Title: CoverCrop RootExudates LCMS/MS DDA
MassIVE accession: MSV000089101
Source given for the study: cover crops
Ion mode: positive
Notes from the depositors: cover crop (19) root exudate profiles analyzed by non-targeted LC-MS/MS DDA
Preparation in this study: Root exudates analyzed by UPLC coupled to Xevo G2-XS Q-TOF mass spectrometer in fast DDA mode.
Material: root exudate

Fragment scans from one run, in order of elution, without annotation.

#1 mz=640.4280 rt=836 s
640.433:100,622.589:3,605.489:5,560.422:5,553.457:4,497.133:4,477.018:6,385.099:4,372.369:4,326.278:4
303.204:8,248.193:4,111.043:3,95.092:17

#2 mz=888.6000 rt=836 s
873.434:62,831.605:100,827.565:82,797.529:64,797.163:51,753.944:49,753.495:82,731.350:51,720.714:46,688.476:49
636.332:46,621.970:67,617.395:85,567.468:51,539.386:51,465.358:46,432.258:56,428.290:97,369.128:49,361.211:46
274.101:49

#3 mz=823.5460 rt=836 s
823.546:100,808.091:4,793.940:4,720.512:8,674.493:6,621.461:6,557.736:5,455.917:5,439.346:4,404.172:4
291.212:9,235.142:4,233.179:10,233.168:7,192.163:5,176.140:4,175.124:4,159.140:6,117.086:4,115.075:4
97.066:4,87.045:4

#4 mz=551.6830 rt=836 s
551.681:100,541.375:14,535.501:14,535.263:19,534.983:19,501.837:15,488.393:14,439.204:29,360.063:14,335.204:29
312.069:31,294.184:16,247.037:16,239.233:14,176.068:18,111.973:14,89.064:48

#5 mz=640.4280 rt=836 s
640.426:100,621.467:8,572.474:11,555.385:8,553.368:9,547.061:9,457.297:8,451.930:12,435.226:9,386.259:8
359.163:11,263.234:8,245.138:8,243.202:13,221.811:7,206.020:11,203.145:15,187.114:18,145.107:9,131.068:7
117.087:11,81.032:10

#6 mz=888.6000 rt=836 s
888.605:100,880.425:3,872.150:3,828.540:3,808.546:3,717.375:3,636.880:4,633.427:5,619.362:9,590.810:3
575.454:3,486.787:4,193.170:8,175.139:9,166.116:3,149.029:3,117.088:3

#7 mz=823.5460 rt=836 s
823.544:100,816.618:5,796.544:5,742.576:5,738.040:6,735.497:5,716.507:5,710.137:7,644.520:5,566.309:8
513.112:4,466.342:4,465.349:5,425.316:4,414.298:16,303.132:4,295.117:4,291.217:4,273.177:4,266.798:5
175.136:5,115.077:4

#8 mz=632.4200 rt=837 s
632.419:19,621.415:19,613.973:22,557.482:24,539.305:21,525.852:21,524.345:19,473.543:22,471.217:19,446.268:39
432.352:21,409.765:22,409.280:39,351.228:19,331.218:30,330.731:100

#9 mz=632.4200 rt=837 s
632.428:57,573.518:54,553.861:54,550.921:62,548.506:92,543.369:62,488.330:70,467.803:59,420.243:73,380.750:78
377.247:65,371.084:54,314.683:70,291.222:81,262.155:54,213.233:100,205.146:57,203.065:57,175.132:73,81.070:59
69.072:62,61.059:54

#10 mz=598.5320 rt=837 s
574.371:60,570.338:66,557.375:71,553.403:100,513.378:57,414.215:69,399.372:71,376.252:51,351.721:69,249.056:80
245.171:74,186.223:60,175.130:51,151.152:60,117.948:51,117.094:89,96.926:57,57.032:86

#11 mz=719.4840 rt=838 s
719.489:100,677.975:6,675.419:6,662.456:8,638.968:6,613.901:10,596.416:39,519.314:7,441.308:14,404.737:10
404.234:6,370.932:8,175.130:6

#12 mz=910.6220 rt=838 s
910.620:100,877.087:6,655.136:7,549.292:7,505.101:8,481.227:6,298.106:6,263.124:7,101.096:6

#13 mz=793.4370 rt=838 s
793.425:100,752.969:7,748.527:8,732.947:9,704.931:10,699.669:15,698.640:8,660.525:11,656.293:9,609.502:12
606.086:8,599.910:16,594.562:12,573.649:7,565.491:7,530.434:7,481.417:11,365.220:10,273.161:7,175.130:13
173.118:8,161.129:8

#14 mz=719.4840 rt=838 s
719.491:100,705.921:4,701.549:7,701.481:4,609.397:4,607.391:6,602.447:4,507.318:5,420.957:4,367.351:4
319.223:4,266.170:4,201.130:9,157.121:5

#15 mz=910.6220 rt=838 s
910.625:100,864.759:7,839.584:6,715.729:8,706.452:8,693.900:8,588.419:6,432.085:6

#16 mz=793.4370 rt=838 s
793.445:100,754.192:6,747.594:8,678.474:9,673.494:6,669.432:5,577.516:8,533.432:9,482.278:5,475.269:9
472.340:6,378.382:6,370.375:5,370.306:10,367.114:8,283.265:6,229.139:9,204.153:6,137.106:6,135.085:8
85.093:6

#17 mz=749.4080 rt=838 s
749.413:100,705.489:4,665.063:3,656.386:3,598.512:2,565.529:3,541.306:2,522.277:2,492.396:2,432.380:3
413.215:2,385.269:2,359.680:2,317.126:5,279.094:3

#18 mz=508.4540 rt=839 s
490.489:15,468.395:5,467.238:8,463.232:5,407.190:7,343.155:5,337.063:6,312.012:5,271.246:26,270.245:100
257.232:5,256.234:15,252.233:17,166.121:6,164.000:11,154.125:5,139.083:5,137.133:6,128.075:6,101.114:6
100.112:11

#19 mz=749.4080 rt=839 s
749.404:100,705.233:6,664.529:4,650.418:7,629.452:5,567.098:5,464.337:8,367.376:4,277.217:14,175.137:9
100.110:4

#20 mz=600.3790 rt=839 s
540.312:78,508.166:39,470.297:37,435.107:43,415.260:41,415.227:41,395.159:41,389.335:43,371.229:100,333.200:41
331.166:43,303.113:37,301.134:55,273.123:49,267.174:39,263.240:41,177.109:37,133.090:41,131.072:55

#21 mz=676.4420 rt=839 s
668.693:57,659.522:98,633.459:93,630.938:48,596.466:98,495.332:100,435.267:64,352.888:50,343.128:43,177.966:55
95.081:52

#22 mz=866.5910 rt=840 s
866.592:100,848.618:3,838.862:3,826.983:6,826.900:3,821.697:4,805.555:4,804.288:4,803.580:4,692.488:3
685.646:3,670.468:5,663.448:9,662.536:3,565.407:3,493.471:9,467.344:4,411.232:3,404.279:3,367.287:5

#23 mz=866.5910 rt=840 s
866.587:100,855.315:3,850.446:4,848.755:6,831.657:3,821.722:3,816.565:8,804.607:3,803.610:4,795.334:3
752.467:4,677.468:4,666.455:7,594.551:4,579.455:3,568.324:3,551.376:3,380.966:9,305.224:11,127.074:5
117.087:3,81.069:3

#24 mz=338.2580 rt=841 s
298.312:39,281.048:33,272.258:34,267.201:46,256.275:48,239.244:79,237.065:30,233.115:56,218.190:34,213.160:100
180.105:34,142.115:34,136.119:54,136.083:31,97.098:33,97.087:59,86.094:34,85.101:34,81.064:33,67.055:31

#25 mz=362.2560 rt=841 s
362.253:100,345.170:19,317.179:15,276.178:18,274.251:20,265.178:16

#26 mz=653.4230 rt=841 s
653.432:100,642.440:4,636.323:8,626.442:5,623.387:5,612.994:4,608.595:6,608.390:6,607.361:6,555.470:5
550.527:6,547.345:5,463.381:5,379.411:5,328.202:5,311.275:15,297.239:4,283.261:5,237.136:6,221.079:9
117.096:5

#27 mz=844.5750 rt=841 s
844.581:100,812.322:3,810.944:4,760.694:5,759.608:3,706.794:3,616.345:4,599.476:5,317.195:3,308.170:6
252.019:3

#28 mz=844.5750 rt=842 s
844.581:100,816.069:2,815.602:4,815.544:2,803.498:2,802.505:2,772.589:2,772.357:11,742.498:4,613.405:2
603.795:3,588.464:4,586.286:2,554.996:2,542.333:2,507.380:2,315.085:2,245.165:3,143.964:2

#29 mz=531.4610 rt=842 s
521.541:40,473.099:56,440.933:78,405.699:40,391.145:42,338.302:56,319.193:72,235.205:36,147.006:100,89.061:36

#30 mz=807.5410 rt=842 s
807.545:100,731.828:4,680.940:3,675.514:3,671.232:6,649.071:3,593.586:10,535.479:3,530.404:3,519.517:4
482.356:3,457.332:3,439.226:3,410.409:3,399.234:6,245.027:3,158.103:3,124.082:3,107.965:3

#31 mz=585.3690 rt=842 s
545.299:100,501.389:43,471.419:62,471.263:45,464.256:76,464.058:48,443.977:52,353.079:45,283.172:57,274.147:43
264.010:57,133.091:81

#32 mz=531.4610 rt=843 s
529.564:48,522.170:46,514.371:60,503.511:56,472.319:35,469.439:48,469.302:52,432.427:42,412.681:38,367.204:40
359.270:48,219.104:100,164.921:46,151.093:42,74.102:58

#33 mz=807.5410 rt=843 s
799.520:43,779.852:55,769.491:100,768.475:50,742.536:36,679.056:54,661.888:36,619.822:59,599.491:48,547.356:48
545.385:55,518.488:48,480.300:38,417.272:61,409.280:46,345.245:38,311.196:32,306.243:48

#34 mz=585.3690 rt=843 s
563.201:65,494.345:100,477.290:68,441.303:65,372.235:74,335.297:97,328.212:97,289.180:74,133.091:90,87.042:81
71.089:58

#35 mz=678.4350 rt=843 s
665.724:40,661.309:38,582.515:40,562.420:47,545.835:100,545.652:91,479.123:34,261.269:45,214.173:38,185.922:36
179.117:34,163.154:36,139.912:43

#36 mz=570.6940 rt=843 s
560.640:58,552.537:100,530.478:34,470.407:81,382.118:36,371.228:74,289.198:49,279.283:60,265.168:34,247.139:34
239.164:40,231.067:34,221.104:38,196.121:36,177.118:51,177.106:45

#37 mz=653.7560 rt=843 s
610.259:55,593.496:100,590.561:67,580.416:82,530.292:76,496.156:73,277.154:94,251.174:58,171.111:73

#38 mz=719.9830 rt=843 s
719.992:100,707.405:2,674.538:2,656.539:2,642.625:2,616.008:2,602.146:3,593.467:4,553.356:3,535.024:2
520.316:3,480.401:2,474.729:2,368.770:3,359.198:3,164.115:3,161.090:2,145.099:4,100.115:5

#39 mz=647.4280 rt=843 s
647.433:37,647.420:100,602.309:40,599.443:44,584.460:42,553.088:31,475.357:31,447.293:68,415.332:35,389.242:37
371.236:37,332.178:31,330.199:52,323.197:77,321.233:54,295.238:49,249.156:31,213.107:33,196.068:31,117.093:49
107.975:68

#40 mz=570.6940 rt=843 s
570.686:100,552.547:13,531.470:13,514.327:13,512.442:13,414.300:15,372.303:15,372.245:15,371.228:45,351.722:16
327.190:13,321.138:16,293.102:13,284.295:13,254.253:17,244.172:19,227.242:21,194.121:17,177.116:38

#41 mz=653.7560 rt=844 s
641.260:44,637.106:38,625.368:40,618.450:100,610.385:46,609.465:44,608.592:54,608.380:40,607.415:42,592.484:38
580.334:48,572.965:40,561.248:48,529.292:42,437.774:42,415.266:91,415.252:58,313.280:42,313.257:79,273.146:40

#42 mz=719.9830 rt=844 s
719.989:100,717.567:3,675.500:3,657.585:3,622.486:3,588.962:3,497.465:5,478.367:3,447.271:4,421.320:3
402.311:3,397.269:4,371.239:3,349.254:3,297.199:5,207.205:4

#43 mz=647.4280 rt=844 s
647.426:100,619.413:30,600.081:30,594.219:22,584.894:70,584.381:30,568.341:43,516.852:26,464.222:26,457.344:41
445.417:37,398.238:81,381.218:33,368.209:26,344.917:30,321.068:32,292.228:33,257.827:25,231.155:27,165.087:22
81.031:37

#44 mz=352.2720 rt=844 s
293.168:34,279.092:100,275.154:49,241.092:40,238.139:34,213.169:57,194.099:40,151.076:38,142.939:47,139.090:38
111.050:40,62.985:58

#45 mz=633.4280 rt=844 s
633.428:100,628.186:52,616.607:19,592.482:23,588.410:27,562.347:22,488.319:20,446.775:33,409.255:32,379.239:22
364.155:31,256.217:27,243.175:30,235.203:19,199.132:22

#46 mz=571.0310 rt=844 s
571.039:100,553.175:6,423.064:8,371.237:7,341.224:7,279.091:8,255.232:6,133.089:8,109.102:6

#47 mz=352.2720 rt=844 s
335.179:36,334.201:40,334.150:37,294.172:37,282.218:30,280.108:40,279.167:42,279.155:31,279.091:91,265.187:36
254.200:91,223.135:46,222.151:31,199.144:64,198.124:27,183.049:28,150.088:30,139.075:28,133.094:34,121.104:100
81.074:30,74.094:27

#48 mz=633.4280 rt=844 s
605.060:18,593.544:100,593.459:38,588.372:30,547.499:20,455.222:17,429.094:22,428.252:22,389.249:22,372.319:21
359.725:18,354.209:22,298.024:18,195.118:23,193.098:23,125.041:16,100.110:16,81.033:19

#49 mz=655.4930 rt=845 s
637.584:56,628.519:61,615.464:64,543.332:56,526.285:58,521.394:67,512.477:72,497.317:53,430.365:100,411.364:56
374.280:64,360.166:56,345.156:58,311.220:50,249.826:50,231.189:53,218.155:56,176.151:64,171.103:50,133.088:78
125.132:56,97.063:69

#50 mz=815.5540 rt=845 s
815.564:100,810.982:1,800.125:1,779.610:1,728.481:1,716.472:2,689.518:1,640.169:1,549.695:1,493.301:1
482.405:1,430.096:1,428.318:1,393.213:1,218.137:1,145.121:2,101.061:1

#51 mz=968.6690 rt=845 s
894.643:54,811.817:54,795.060:59,744.828:49,712.458:59,680.073:54,648.936:59,647.350:100,619.526:49,432.088:76
371.099:73,355.237:49

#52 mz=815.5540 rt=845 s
815.559:100,786.694:2,766.530:2,749.718:3,734.954:2,720.605:2,714.665:2,705.729:2,690.496:2,668.966:1
625.691:2,562.355:2,558.791:2,550.608:1,520.257:1,294.259:2,223.081:3,201.090:2,101.064:7

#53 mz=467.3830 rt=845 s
423.265:35,406.044:24,363.264:40,312.092:25,283.182:32,244.235:36,193.199:28,151.097:28,135.076:32,133.087:100
89.058:48

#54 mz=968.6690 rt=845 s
968.678:100,962.677:12,961.055:7,957.951:10,932.710:10,926.106:10,887.885:8,884.482:10,843.598:7,747.534:8
369.365:18,194.133:10,74.098:12

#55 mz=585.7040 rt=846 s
585.707:100,549.336:26,544.980:23,501.369:27,499.357:23,483.354:25,423.218:25,371.223:23,344.261:23,333.291:34
185.089:41,182.030:35,138.139:23,116.105:23,105.069:31

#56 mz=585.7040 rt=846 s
557.383:95,545.308:51,504.283:92,503.933:92,487.427:100,447.334:54,432.437:67,320.241:59,313.198:46,249.950:64
89.060:49

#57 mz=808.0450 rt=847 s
808.051:100,769.148:6,710.379:3,613.481:3,562.521:4,523.417:3,455.324:3,336.284:4,305.133:3,101.061:5

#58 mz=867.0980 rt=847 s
826.967:70,819.224:65,804.883:100,657.513:41,619.396:57,608.446:41,588.521:54,554.381:43,493.441:65,486.451:39
425.306:91,418.299:72,325.060:61,175.132:43,139.150:41,87.042:50

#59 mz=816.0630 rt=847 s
816.057:100,798.570:6,797.686:4,776.572:5,753.451:4,732.461:4,664.412:4,578.513:5,550.788:5,448.001:4
160.108:5,101.060:4,99.083:4

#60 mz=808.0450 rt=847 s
808.045:100,806.521:6,768.692:8,544.257:9,494.356:5,486.893:4,481.334:5,467.357:6,224.160:4,194.084:6
186.130:4,146.079:4,101.099:5

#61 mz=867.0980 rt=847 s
867.097:100,859.149:3,853.592:12,829.571:2,825.986:3,804.582:4,694.146:3,565.283:5,482.839:3,175.134:3
117.087:2

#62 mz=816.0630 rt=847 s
816.058:100,801.292:4,785.379:4,781.977:4,775.748:5,771.536:6,770.512:4,694.578:4,662.603:4,648.352:4
629.506:5,598.396:4,576.763:4,559.479:5,342.029:11,279.191:15,270.111:7,151.076:4,124.086:8

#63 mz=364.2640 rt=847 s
358.303:26,319.147:37,293.152:26,282.954:29,265.109:43,263.124:35,261.183:37,247.126:26,241.129:26,236.129:26
191.062:26,181.156:26,168.030:26,159.003:26,149.062:100,131.083:40
